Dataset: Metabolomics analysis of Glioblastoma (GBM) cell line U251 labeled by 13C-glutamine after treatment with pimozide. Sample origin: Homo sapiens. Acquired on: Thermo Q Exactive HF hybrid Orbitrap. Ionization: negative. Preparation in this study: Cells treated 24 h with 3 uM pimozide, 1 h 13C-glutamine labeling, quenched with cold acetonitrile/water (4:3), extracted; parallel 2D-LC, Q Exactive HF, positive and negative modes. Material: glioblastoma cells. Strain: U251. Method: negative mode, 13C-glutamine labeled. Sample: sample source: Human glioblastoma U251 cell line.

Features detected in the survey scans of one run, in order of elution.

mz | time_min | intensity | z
192.033 | 1.32 | 3.3e5 | -
117.019 | 1.32 | 1.8e5 | -
80.975 | 1.32 | 2.7e5 | -
696.037 | 1.32 | 1.4e5 | -
347.075 | 1.32 | 1.3e6 | 1
686.015 | 1.32 | 7.3e5 | -
299.098 | 1.32 | 5.3e5 | -
186.088 | 1.32 | 5.1e5 | -
357.103 | 1.32 | 2.8e5 | -
409.075 | 1.32 | 2.3e5 | -
658.035 | 1.32 | 1.6e5 | -
346.054 | 1.32 | 1.4e5 | -
748.016 | 1.32 | 3.9e5 | -
173.040 | 1.32 | 3.0e5 | -
132.012 | 1.32 | 2.8e5 | -
255.996 | 1.32 | 1.9e5 | -
870.178 | 1.32 | 1.6e5 | -
178.061 | 1.32 | 1.5e5 | -
244.044 | 1.32 | 1.3e5 | -
138.915 | 1.32 | 1.8e5 | -
69.009 | 1.33 | 3.3e5 | -
202.072 | 1.33 | 4.4e5 | -
296.015 | 1.33 | 3.1e5 | -
171.043 | 1.33 | 9.1e5 | -
207.837 | 1.33 | 8.2e5 | -
205.840 | 1.33 | 8.1e5 | -
193.816 | 1.33 | 7.2e5 | -
225.061 | 1.33 | 6.6e5 | -
181.072 | 1.33 | 4.4e5 | -
225.986 | 1.33 | 3.3e5 | -
209.834 | 1.33 | 3.0e5 | -
296.086 | 1.33 | 2.3e5 | -
270.845 | 1.33 | 1.9e5 | -
127.870 | 1.33 | 1.9e5 | -
372.081 | 1.33 | 1.8e5 | -
200.805 | 1.33 | 1.6e5 | -
157.872 | 1.33 | 1.4e5 | -
203.799 | 1.33 | 1.3e5 | -
275.053 | 1.33 | 4.2e5 | -
218.067 | 1.33 | 3.1e5 | -
146.939 | 1.33 | 2.9e5 | -
323.028 | 1.33 | 1.5e5 | -
136.910 | 1.33 | 1.5e5 | -
228.051 | 1.34 | 2.8e5 | -
475.124 | 1.34 | 5.4e5 | 1
247.093 | 1.34 | 3.2e5 | -
80.965 | 1.34 | 1.6e5 | -
277.051 | 1.34 | 1.4e5 | -
201.053 | 1.34 | 2.9e5 | -
210.991 | 1.34 | 6.0e5 | -
246.061 | 1.34 | 5.1e5 | -
578.013 | 1.34 | 4.3e5 | -
770.094 | 1.34 | 1.4e5 | -
589.003 | 1.34 | 1.3e5 | -
149.045 | 1.35 | 1.0e6 | 1
335.050 | 1.35 | 9.0e5 | 1
192.051 | 1.35 | 1.9e5 | -
169.834 | 1.35 | 1.8e5 | -
351.997 | 1.35 | 1.8e5 | -
139.051 | 1.35 | 1.7e5 | -
147.067 | 1.35 | 1.3e5 | -
233.077 | 1.35 | 9.1e5 | 1
217.083 | 1.35 | 8.7e5 | 1
261.072 | 1.35 | 3.5e5 | -
603.964 | 1.35 | 2.0e5 | -
233.025 | 1.35 | 1.6e5 | -
161.046 | 1.35 | 1.6e5 | -
224.934 | 1.35 | 1.4e5 | -
147.030 | 1.35 | 9.4e5 | -
163.025 | 1.35 | 4.8e5 | -
145.014 | 1.35 | 3.6e5 | -
582.487 | 1.35 | 1.4e5 | -
580.030 | 1.36 | 4.3e5 | -
543.942 | 1.36 | 3.1e5 | -
601.009 | 1.36 | 2.5e5 | -
170.902 | 1.36 | 2.1e5 | -
321.963 | 1.36 | 1.5e5 | -
482.959 | 1.36 | 7.0e5 | -
334.957 | 1.36 | 3.1e5 | -
129.019 | 1.36 | 2.8e5 | -
647.929 | 1.36 | 2.4e5 | -
549.951 | 1.36 | 2.1e5 | -
532.945 | 1.36 | 2.1e5 | -
314.905 | 1.36 | 2.1e5 | -
237.026 | 1.36 | 2.1e5 | -
167.979 | 1.36 | 2.0e5 | -
402.010 | 1.36 | 1.4e5 | -
170.833 | 1.36 | 1.9e5 | -
198.918 | 1.36 | 3.1e5 | -
242.944 | 1.36 | 1.7e5 | -
252.905 | 1.36 | 1.5e5 | -
481.976 | 1.36 | 9.6e5 | -
625.947 | 1.36 | 6.3e5 | -
152.986 | 1.36 | 5.9e5 | -
274.886 | 1.36 | 3.6e5 | -
352.968 | 1.36 | 3.6e5 | -
336.973 | 1.36 | 3.4e5 | -
585.928 | 1.36 | 3.2e5 | -
264.952 | 1.36 | 2.4e5 | -
231.931 | 1.36 | 2.0e5 | -
